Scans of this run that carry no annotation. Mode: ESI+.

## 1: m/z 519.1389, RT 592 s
Product m/z | 299.062 | 184.074 | 167.055 | 91.058 | 344.976 | 104.107 | 149.045 | 281.050 | 300.062 | 239.096 | 359.029 | 73.047 | 86.097 | 447.295 | 71.086 | 501.807 | 87.060 | 105.111 | 303.697 | 223.064 | 225.043 | 334.683 | 102.055
intensity | 999 | 495 | 465 | 319 | 238 | 237 | 156 | 128 | 114 | 108 | 107 | 53 | 45 | 37 | 34 | 31 | 30 | 30 | 29 | 28 | 28 | 28 | 24

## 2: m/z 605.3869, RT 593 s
Product m/z | 605.387 | 454.102 | 144.948 | 181.039 | 212.198 | 160.207
intensity | 999 | 17 | 15 | 14 | 14 | 13

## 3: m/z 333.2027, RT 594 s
Product m/z | 98.985 | 333.206 | 304.864 | 260.875 | 271.273 | 286.854 | 270.269 | 315.111 | 269.267 | 176.989 | 305.865 | 261.876 | 242.863 | 322.839 | 256.130 | 100.989 | 180.864 | 272.222 | 315.192 | 196.108 | 95.086 | 211.059 | 81.070 | 248.103 | 101.017 | 109.101 | 57.071 | 276.947
intensity | 999 | 884 | 749 | 709 | 457 | 213 | 181 | 156 | 135 | 121 | 118 | 112 | 107 | 90 | 84 | 80 | 60 | 59 | 35 | 35 | 35 | 33 | 32 | 30 | 28 | 28 | 27 | 26

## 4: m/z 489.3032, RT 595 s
Product m/z | 489.303 | 66.966 | 184.073 | 362.780 | 86.097 | 389.215 | 280.262 | 468.697
intensity | 999 | 102 | 39 | 17 | 16 | 11 | 11 | 11

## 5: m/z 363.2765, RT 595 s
Product m/z | 302.224 | 266.247 | 349.135 | 331.124 | 297.064 | 313.115 | 336.803 | 303.229 | 350.137 | 267.251 | 253.076 | 271.085 | 345.235 | 99.044 | 272.874 | 69.070 | 279.056 | 317.142 | 345.187 | 199.152 | 102.055 | 315.170 | 327.301 | 328.158 | 97.102 | 84.081 | 81.071 | 219.270
intensity | 999 | 832 | 576 | 227 | 190 | 150 | 84 | 40 | 36 | 34 | 33 | 29 | 28 | 25 | 23 | 23 | 22 | 20 | 20 | 20 | 20 | 19 | 19 | 17 | 17 | 16 | 16 | 16

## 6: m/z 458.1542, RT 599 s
Product m/z | 312.166 | 360.189 | 248.237 | 342.177 | 301.150 | 313.170 | 364.780 | 59.050 | 280.263 | 338.804 | 56.050 | 337.804 | 380.153 | 283.806 | 70.066 | 230.146 | 105.136 | 278.939 | 285.157 | 83.086 | 115.879 | 67.096 | 204.115
intensity | 999 | 280 | 266 | 223 | 112 | 96 | 77 | 48 | 40 | 28 | 27 | 24 | 24 | 22 | 22 | 20 | 19 | 19 | 19 | 19 | 17 | 17 | 16

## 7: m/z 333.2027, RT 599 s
Product m/z | 98.985 | 333.206 | 304.865 | 260.875 | 271.273 | 286.854 | 270.269 | 269.266 | 176.989 | 305.866 | 322.839 | 242.864 | 315.111 | 256.130 | 272.222 | 270.876 | 261.877 | 100.989 | 180.864 | 315.194 | 211.057 | 69.070 | 95.086 | 276.949 | 174.939 | 195.062 | 196.109 | 84.081
intensity | 999 | 890 | 787 | 667 | 525 | 227 | 196 | 165 | 140 | 131 | 109 | 95 | 86 | 85 | 84 | 65 | 63 | 61 | 34 | 25 | 24 | 23 | 21 | 21 | 21 | 21 | 19 | 19

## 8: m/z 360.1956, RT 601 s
Product m/z | 312.172 | 360.197 | 342.185 | 248.237 | 325.160 | 334.804 | 56.050 | 324.174 | 310.155 | 298.237 | 59.050 | 300.253 | 98.985 | 331.848 | 266.880 | 95.086 | 333.828 | 246.220 | 70.066 | 297.164 | 69.070 | 334.765 | 194.815 | 89.107 | 215.879 | 81.071 | 219.866 | 57.070
intensity | 999 | 638 | 485 | 210 | 135 | 84 | 59 | 59 | 56 | 51 | 48 | 47 | 46 | 46 | 41 | 39 | 33 | 31 | 29 | 28 | 28 | 27 | 27 | 26 | 25 | 25 | 24 | 24

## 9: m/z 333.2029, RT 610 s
Product m/z | 98.985 | 304.864 | 333.206 | 260.875 | 271.272 | 286.854 | 270.270 | 249.186 | 176.989 | 269.267 | 305.866 | 242.863 | 256.132 | 322.839 | 315.130 | 261.877 | 315.111 | 100.989 | 251.201 | 272.222 | 113.096 | 276.950 | 57.071 | 270.878 | 95.086 | 248.102 | 81.070 | 180.864
intensity | 999 | 783 | 705 | 580 | 433 | 219 | 165 | 139 | 131 | 125 | 119 | 116 | 110 | 104 | 92 | 87 | 87 | 72 | 57 | 56 | 52 | 34 | 32 | 32 | 30 | 30 | 28 | 28

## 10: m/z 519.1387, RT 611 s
Product m/z | 299.061 | 167.055 | 344.977 | 91.058 | 315.130 | 149.045 | 300.063 | 472.103 | 359.027 | 280.264 | 459.248 | 349.135 | 184.073 | 104.107 | 281.050 | 73.047 | 239.096 | 473.104 | 351.132 | 314.164 | 474.101 | 316.162 | 315.163 | 86.097 | 225.042 | 330.153 | 331.125 | 123.076
intensity | 999 | 415 | 328 | 326 | 204 | 139 | 135 | 126 | 121 | 115 | 114 | 112 | 111 | 109 | 105 | 59 | 57 | 53 | 53 | 49 | 42 | 42 | 38 | 38 | 34 | 31 | 29 | 27

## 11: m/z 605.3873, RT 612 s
Product m/z | 605.387 | 280.264 | 496.660 | 183.836 | 363.002 | 104.107 | 315.131
intensity | 999 | 80 | 17 | 17 | 16 | 16 | 14

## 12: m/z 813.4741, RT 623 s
Product m/z | 813.474 | 559.250 | 681.432 | 682.438 | 560.256 | 491.301 | 335.954 | 194.105 | 293.847 | 57.991
intensity | 999 | 150 | 69 | 28 | 22 | 15 | 15 | 13 | 12 | 11

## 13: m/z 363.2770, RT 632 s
Product m/z | 302.224 | 349.135 | 266.248 | 331.124 | 297.064 | 350.139 | 279.055 | 313.114 | 303.228 | 336.804 | 271.086 | 249.186 | 253.075 | 267.252 | 345.239 | 69.071 | 98.985 | 57.071 | 331.159 | 109.101 | 99.045 | 315.075 | 107.086 | 272.874 | 70.066 | 332.127 | 287.134 | 277.887
intensity | 999 | 939 | 693 | 412 | 233 | 108 | 93 | 77 | 66 | 62 | 60 | 59 | 58 | 38 | 36 | 31 | 29 | 29 | 27 | 24 | 23 | 22 | 21 | 21 | 21 | 20 | 19 | 18

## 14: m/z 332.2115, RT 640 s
Product m/z | 270.270 | 332.212 | 98.985 | 269.267 | 268.264 | 304.865 | 260.875 | 271.272 | 210.056 | 303.867 | 259.878 | 176.989 | 286.854 | 228.067 | 322.838 | 315.129 | 100.989 | 242.864 | 258.877 | 285.856 | 256.130
intensity | 999 | 427 | 280 | 275 | 122 | 111 | 98 | 92 | 60 | 37 | 33 | 33 | 32 | 30 | 17 | 16 | 15 | 14 | 12 | 11 | 11

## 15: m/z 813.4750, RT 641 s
Product m/z | 813.475 | 559.250 | 681.432 | 67.014 | 560.253 | 682.434 | 427.209 | 67.018 | 692.157 | 612.389
intensity | 999 | 163 | 89 | 26 | 24 | 20 | 11 | 9 | 6 | 5

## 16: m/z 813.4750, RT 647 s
Product m/z | 813.474 | 559.251 | 681.432 | 485.326 | 409.268 | 167.914 | 265.232 | 130.162
intensity | 999 | 204 | 98 | 27 | 13 | 12 | 12 | 12

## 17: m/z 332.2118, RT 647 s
Product m/z | 270.270 | 332.212 | 98.985 | 269.267 | 304.865 | 260.875 | 268.263 | 271.273 | 210.056 | 286.854 | 228.067 | 303.867 | 259.879 | 176.989 | 322.838 | 242.865 | 258.877 | 100.989 | 285.858 | 241.867
intensity | 999 | 651 | 441 | 298 | 162 | 143 | 109 | 101 | 80 | 62 | 54 | 53 | 49 | 42 | 29 | 26 | 23 | 20 | 18 | 15

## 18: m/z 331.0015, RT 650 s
Product m/z | 269.267 | 98.985 | 268.263 | 270.270 | 302.867 | 258.877 | 176.989 | 284.855 | 174.991
intensity | 999 | 244 | 146 | 105 | 49 | 44 | 21 | 14 | 12

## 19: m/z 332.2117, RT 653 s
Product m/z | 270.270 | 332.212 | 98.985 | 269.267 | 304.864 | 260.875 | 268.263 | 271.273 | 210.056 | 303.868 | 228.067 | 259.878 | 176.989 | 286.855 | 322.838 | 242.864 | 100.988 | 258.879 | 285.857
intensity | 999 | 591 | 405 | 279 | 174 | 131 | 124 | 95 | 73 | 61 | 48 | 41 | 40 | 38 | 29 | 21 | 19 | 14 | 14

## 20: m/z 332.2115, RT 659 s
Product m/z | 270.270 | 332.212 | 269.267 | 98.985 | 268.263 | 304.865 | 271.272 | 260.875 | 210.056 | 303.868 | 286.853 | 259.879 | 228.066 | 176.989 | 242.865 | 100.989 | 258.877 | 322.838 | 285.859
intensity | 999 | 434 | 276 | 272 | 127 | 115 | 94 | 92 | 57 | 42 | 40 | 31 | 31 | 21 | 14 | 14 | 11 | 11 | 10

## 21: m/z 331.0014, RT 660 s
Product m/z | 269.267 | 268.263 | 98.985 | 270.270 | 302.867 | 258.877 | 176.989
intensity | 999 | 152 | 149 | 116 | 26 | 21 | 12

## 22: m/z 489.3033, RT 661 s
Product m/z | 489.302 | 362.782 | 86.097 | 104.107 | 336.805 | 201.121 | 203.841 | 93.052 | 65.904 | 56.009
intensity | 999 | 22 | 16 | 13 | 12 | 12 | 9 | 9 | 9 | 9

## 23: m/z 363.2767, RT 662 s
Product m/z | 302.224 | 266.248 | 349.135 | 297.064 | 331.124 | 303.227 | 57.071 | 350.139 | 287.134 | 98.984 | 336.804 | 279.053 | 59.050 | 253.075 | 265.042 | 332.128 | 249.184 | 329.104 | 191.180 | 83.086 | 123.117 | 298.070 | 267.250 | 270.876 | 327.301 | 109.101 | 95.086 | 261.946
intensity | 999 | 720 | 449 | 222 | 194 | 76 | 61 | 61 | 37 | 36 | 34 | 30 | 29 | 27 | 26 | 24 | 24 | 23 | 23 | 22 | 22 | 21 | 21 | 20 | 20 | 20 | 20 | 18

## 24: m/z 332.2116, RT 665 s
Product m/z | 270.270 | 332.212 | 98.985 | 269.267 | 268.263 | 304.865 | 260.875 | 271.273 | 210.056 | 303.868 | 228.066 | 286.853 | 259.877 | 176.989 | 322.838 | 100.989 | 285.858 | 242.864 | 302.867
intensity | 999 | 402 | 277 | 276 | 126 | 108 | 100 | 100 | 52 | 41 | 33 | 32 | 28 | 22 | 17 | 12 | 12 | 11 | 11

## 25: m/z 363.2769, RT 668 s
Product m/z | 302.224 | 266.248 | 349.135 | 331.124 | 297.065 | 336.804 | 303.228 | 272.874 | 267.252 | 279.055 | 95.086 | 57.071 | 251.201 | 271.086 | 59.050 | 71.086 | 298.071 | 331.158 | 261.946 | 350.135 | 253.075 | 217.196 | 249.186 | 69.071 | 81.070 | 149.131 | 70.066 | 86.097
intensity | 999 | 752 | 312 | 177 | 172 | 82 | 78 | 36 | 34 | 34 | 33 | 30 | 26 | 23 | 22 | 22 | 21 | 21 | 20 | 19 | 18 | 17 | 17 | 17 | 16 | 16 | 16 | 16

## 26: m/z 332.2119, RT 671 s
Product m/z | 270.270 | 332.212 | 269.267 | 98.985 | 268.263 | 304.864 | 271.273 | 260.875 | 210.056 | 303.867 | 286.854 | 259.877 | 228.067 | 176.989 | 242.864 | 322.838 | 315.130 | 100.989 | 258.877 | 285.857
intensity | 999 | 424 | 294 | 249 | 127 | 112 | 101 | 89 | 52 | 39 | 38 | 28 | 25 | 24 | 17 | 16 | 14 | 12 | 11 | 10

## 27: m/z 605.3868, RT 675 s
Product m/z | 605.386 | 317.126 | 353.129 | 251.200 | 315.130 | 104.107 | 318.127 | 406.069 | 581.255 | 293.090 | 127.986 | 70.011
intensity | 999 | 216 | 29 | 27 | 26 | 26 | 25 | 24 | 20 | 20 | 19 | 16

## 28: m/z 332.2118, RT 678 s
Product m/z | 270.270 | 332.212 | 269.267 | 98.985 | 268.263 | 260.875 | 271.273 | 304.865 | 210.056 | 303.868 | 286.854 | 228.067 | 259.878 | 176.988 | 315.131 | 251.201 | 100.989 | 313.114 | 258.877 | 314.117 | 95.086 | 285.857
intensity | 999 | 393 | 281 | 266 | 102 | 98 | 89 | 89 | 43 | 35 | 31 | 26 | 25 | 24 | 14 | 13 | 12 | 12 | 12 | 11 | 11 | 10

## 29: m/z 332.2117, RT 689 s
Product m/z | 270.270 | 332.212 | 98.984 | 269.267 | 268.263 | 304.865 | 271.273 | 260.875 | 210.056 | 259.878 | 303.866 | 286.853 | 228.067 | 176.989 | 66.913 | 322.840 | 242.864 | 258.877 | 100.989 | 302.865
intensity | 999 | 472 | 303 | 280 | 114 | 104 | 104 | 91 | 52 | 37 | 36 | 33 | 30 | 30 | 22 | 19 | 16 | 13 | 12 | 10

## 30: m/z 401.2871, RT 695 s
Product m/z | 401.288 | 168.077 | 127.033 | 202.064 | 357.140 | 234.037 | 201.056 | 170.092 | 156.059 | 301.126 | 383.155 | 219.175 | 358.141 | 69.071 | 128.041 | 169.079 | 71.086 | 200.049 | 57.070 | 107.086 | 181.086 | 355.164 | 93.070 | 109.102 | 355.208 | 140.114 | 215.006 | 147.065
intensity | 999 | 346 | 279 | 168 | 168 | 102 | 84 | 52 | 42 | 35 | 31 | 18 | 16 | 16 | 14 | 13 | 13 | 12 | 12 | 11 | 11 | 10 | 9 | 9 | 9 | 8 | 8 | 8

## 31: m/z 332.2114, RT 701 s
Product m/z | 270.270 | 332.212 | 98.985 | 269.267 | 304.864 | 268.263 | 260.875 | 271.272 | 210.056 | 303.867 | 259.877 | 286.854 | 228.066 | 176.989 | 242.864 | 315.163 | 322.839 | 100.989 | 258.877 | 285.856
intensity | 999 | 460 | 333 | 289 | 130 | 121 | 102 | 101 | 60 | 46 | 37 | 36 | 28 | 27 | 21 | 18 | 17 | 16 | 12 | 12

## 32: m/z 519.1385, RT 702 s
Product m/z | 299.061 | 167.055 | 91.058 | 344.977 | 149.045 | 239.095 | 281.050 | 359.029 | 300.060 | 73.047 | 299.028 | 315.130 | 225.043 | 415.036 | 364.782 | 345.187 | 403.753 | 223.066 | 402.380 | 488.444 | 280.180 | 90.977 | 108.126
intensity | 999 | 428 | 259 | 255 | 146 | 114 | 112 | 73 | 67 | 64 | 63 | 53 | 51 | 45 | 42 | 41 | 39 | 34 | 32 | 32 | 31 | 30 | 29

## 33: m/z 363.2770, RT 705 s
Product m/z | 302.224 | 266.248 | 349.135 | 331.124 | 297.064 | 287.135 | 313.116 | 303.228 | 336.803 | 249.186 | 350.138 | 279.056 | 123.117 | 271.085 | 267.252 | 69.070 | 266.275 | 121.101 | 253.075 | 81.070 | 59.050 | 135.117 | 298.069 | 98.984 | 332.127 | 272.874 | 71.086 | 329.108
intensity | 999 | 760 | 579 | 290 | 230 | 119 | 108 | 90 | 84 | 68 | 59 | 37 | 36 | 35 | 35 | 30 | 30 | 29 | 27 | 26 | 25 | 25 | 25 | 25 | 23 | 23 | 22 | 20

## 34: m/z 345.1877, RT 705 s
Product m/z | 284.258 | 345.188 | 283.246 | 266.248 | 285.262 | 255.156 | 326.304 | 287.147 | 59.061 | 104.071 | 273.168 | 118.086 | 122.071 | 98.984 | 283.282 | 89.060 | 95.086 | 327.306 | 276.869 | 229.105 | 81.070 | 210.873 | 330.844 | 57.071 | 282.243 | 301.076 | 210.056
intensity | 999 | 966 | 100 | 76 | 59 | 49 | 47 | 43 | 42 | 39 | 38 | 38 | 36 | 33 | 31 | 28 | 24 | 18 | 13 | 12 | 12 | 12 | 11 | 11 | 11 | 11 | 10

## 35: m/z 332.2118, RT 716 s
Product m/z | 270.270 | 332.212 | 98.985 | 269.267 | 304.864 | 260.875 | 268.263 | 271.273 | 210.056 | 303.868 | 259.877 | 286.854 | 228.066 | 176.988 | 322.839 | 242.864 | 258.878 | 285.857 | 100.989 | 91.055 | 261.856 | 256.131
intensity | 999 | 582 | 308 | 286 | 141 | 136 | 113 | 97 | 55 | 54 | 52 | 45 | 30 | 25 | 20 | 18 | 16 | 16 | 15 | 15 | 13 | 12

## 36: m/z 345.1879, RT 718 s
Product m/z | 284.258 | 345.188 | 326.305 | 266.247 | 283.246 | 104.071 | 285.261 | 255.156 | 59.061 | 287.146 | 327.307 | 283.281 | 122.071 | 118.086 | 273.166 | 308.293 | 89.060 | 74.061 | 86.097 | 296.296 | 98.984 | 84.081 | 276.869 | 229.105 | 62.061 | 70.065 | 210.874 | 129.102
intensity | 999 | 872 | 108 | 86 | 68 | 65 | 61 | 57 | 52 | 40 | 39 | 38 | 37 | 36 | 32 | 18 | 17 | 16 | 14 | 14 | 13 | 13 | 13 | 12 | 12 | 12 | 12 | 12

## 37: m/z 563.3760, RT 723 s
Product m/z | 563.377 | 184.073 | 185.077
intensity | 999 | 114 | 9

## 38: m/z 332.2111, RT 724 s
Product m/z | 270.270 | 332.212 | 98.985 | 269.267 | 304.865 | 260.875 | 268.263 | 271.273 | 210.056 | 303.868 | 286.854 | 259.878 | 176.989 | 228.067 | 242.865 | 100.989 | 322.839 | 91.055 | 258.877 | 57.071 | 285.858 | 240.269 | 177.993
intensity | 999 | 585 | 302 | 270 | 164 | 128 | 121 | 96 | 53 | 53 | 46 | 46 | 30 | 28 | 21 | 20 | 19 | 17 | 15 | 13 | 13 | 12 | 11

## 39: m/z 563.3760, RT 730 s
Product m/z | 563.377 | 184.073 | 104.108 | 518.783 | 560.981 | 129.979
intensity | 999 | 130 | 8 | 7 | 6 | 6

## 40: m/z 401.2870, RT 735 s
Product m/z | 401.287 | 168.077 | 127.032 | 357.140 | 202.064 | 201.056 | 234.037 | 170.092 | 181.086 | 301.125 | 383.157 | 219.174 | 200.049 | 156.059 | 337.125 | 69.070 | 161.132 | 93.070 | 95.086 | 57.071 | 71.086 | 358.144 | 301.217 | 355.129 | 365.144 | 273.047 | 369.015 | 149.059
intensity | 999 | 235 | 192 | 134 | 113 | 63 | 49 | 38 | 29 | 29 | 27 | 27 | 23 | 22 | 12 | 11 | 10 | 9 | 9 | 9 | 9 | 8 | 8 | 8 | 8 | 7 | 7 | 7

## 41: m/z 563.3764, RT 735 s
Product m/z | 563.376 | 184.073 | 104.107 | 185.078 | 448.833 | 151.815 | 121.075 | 178.009 | 142.927
intensity | 999 | 142 | 51 | 9 | 7 | 6 | 6 | 6 | 6

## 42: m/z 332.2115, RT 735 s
Product m/z | 270.270 | 332.212 | 98.985 | 269.266 | 304.864 | 260.874 | 268.263 | 271.273 | 303.867 | 259.877 | 210.056 | 286.854 | 228.067 | 176.989 | 240.269 | 258.878 | 285.856 | 322.840 | 242.864 | 91.055 | 57.071 | 58.066 | 100.988
intensity | 999 | 597 | 338 | 259 | 156 | 145 | 116 | 97 | 69 | 49 | 49 | 39 | 33 | 29 | 22 | 20 | 20 | 18 | 18 | 16 | 15 | 13 | 10

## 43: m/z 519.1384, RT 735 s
Product m/z | 299.061 | 167.055 | 344.975 | 91.058 | 184.074 | 359.029 | 281.050 | 149.045 | 104.107 | 300.064 | 73.047 | 239.095 | 86.097 | 429.283 | 225.043 | 447.293 | 368.859 | 371.237 | 146.135
intensity | 999 | 389 | 303 | 256 | 140 | 135 | 132 | 117 | 114 | 60 | 57 | 50 | 46 | 39 | 35 | 33 | 27 | 27 | 24

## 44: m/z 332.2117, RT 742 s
Product m/z | 270.270 | 332.212 | 98.984 | 269.267 | 304.864 | 260.874 | 271.272 | 268.263 | 303.867 | 210.056 | 286.854 | 259.878 | 176.989 | 228.067 | 240.268 | 91.055 | 322.840 | 242.864 | 258.877 | 285.856 | 100.988 | 180.863 | 302.867
intensity | 999 | 619 | 365 | 277 | 148 | 142 | 105 | 105 | 60 | 48 | 48 | 43 | 35 | 31 | 24 | 23 | 22 | 22 | 18 | 16 | 15 | 14 | 12

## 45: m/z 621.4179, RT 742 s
Product m/z | 621.418 | 184.074 | 98.985 | 292.094 | 89.091
intensity | 999 | 10 | 9 | 9 | 9

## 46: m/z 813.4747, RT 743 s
Product m/z | 813.475 | 681.431 | 259.076 | 365.942 | 83.932 | 139.001 | 68.000
intensity | 999 | 104 | 16 | 16 | 14 | 14 | 13

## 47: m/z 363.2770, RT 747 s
Product m/z | 302.224 | 266.248 | 297.064 | 349.173 | 331.122 | 349.134 | 251.200 | 336.803 | 303.228 | 253.075 | 59.050 | 331.162 | 266.275 | 95.086 | 81.070 | 233.190 | 335.206 | 89.060 | 249.184 | 279.052 | 161.133 | 69.071 | 98.985 | 191.179 | 83.086 | 348.854 | 57.071 | 265.044
intensity | 999 | 762 | 214 | 154 | 136 | 122 | 84 | 72 | 71 | 46 | 39 | 39 | 37 | 35 | 33 | 33 | 33 | 32 | 32 | 30 | 26 | 25 | 25 | 25 | 25 | 25 | 24 | 23

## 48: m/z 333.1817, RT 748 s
Product m/z | 98.985 | 304.864 | 260.875 | 271.272 | 315.162 | 286.854 | 176.989 | 91.054 | 66.939 | 270.270 | 242.863 | 269.268 | 322.839 | 305.865 | 240.269 | 100.989 | 261.876 | 256.130 | 176.938 | 196.109 | 251.200 | 180.864 | 272.223 | 315.130 | 273.182 | 95.086 | 316.166 | 57.071
intensity | 999 | 910 | 739 | 314 | 280 | 234 | 132 | 129 | 117 | 104 | 104 | 101 | 97 | 95 | 81 | 81 | 72 | 65 | 58 | 57 | 56 | 55 | 53 | 37 | 29 | 26 | 25 | 25

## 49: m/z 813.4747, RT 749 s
Product m/z | 813.475 | 681.433 | 569.681 | 303.753 | 57.056
intensity | 999 | 69 | 17 | 15 | 13

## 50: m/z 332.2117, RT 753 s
Product m/z | 270.270 | 332.212 | 98.985 | 269.267 | 304.865 | 260.875 | 268.263 | 271.273 | 303.867 | 259.878 | 210.056 | 286.853 | 176.989 | 228.067 | 315.162 | 91.055 | 322.838 | 240.269 | 313.239 | 258.878 | 242.863 | 60.045 | 302.866 | 100.988 | 285.856
intensity | 999 | 654 | 383 | 290 | 169 | 155 | 129 | 114 | 60 | 57 | 51 | 51 | 50 | 37 | 34 | 29 | 28 | 24 | 21 | 21 | 20 | 17 | 17 | 16 | 15

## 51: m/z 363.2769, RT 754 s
Product m/z | 302.224 | 266.248 | 297.064 | 331.126 | 349.135 | 336.802 | 349.169 | 303.229 | 57.070 | 267.251 | 69.071 | 251.200 | 71.086 | 215.179 | 67.055 | 98.984 | 335.204 | 89.060 | 313.115 | 317.198 | 253.073 | 81.071 | 279.054 | 261.946 | 83.086 | 159.117 | 272.874 | 70.066
intensity | 999 | 668 | 166 | 141 | 90 | 82 | 77 | 72 | 68 | 62 | 37 | 32 | 30 | 30 | 30 | 30 | 29 | 29 | 24 | 24 | 23 | 22 | 21 | 21 | 20 | 20 | 20 | 19

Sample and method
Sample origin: Bathymodiolus azoricus
MS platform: Q Exactive
Preparation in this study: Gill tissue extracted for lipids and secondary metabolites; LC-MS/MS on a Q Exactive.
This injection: material: gill tissue
Study: Bathymodiolus comp
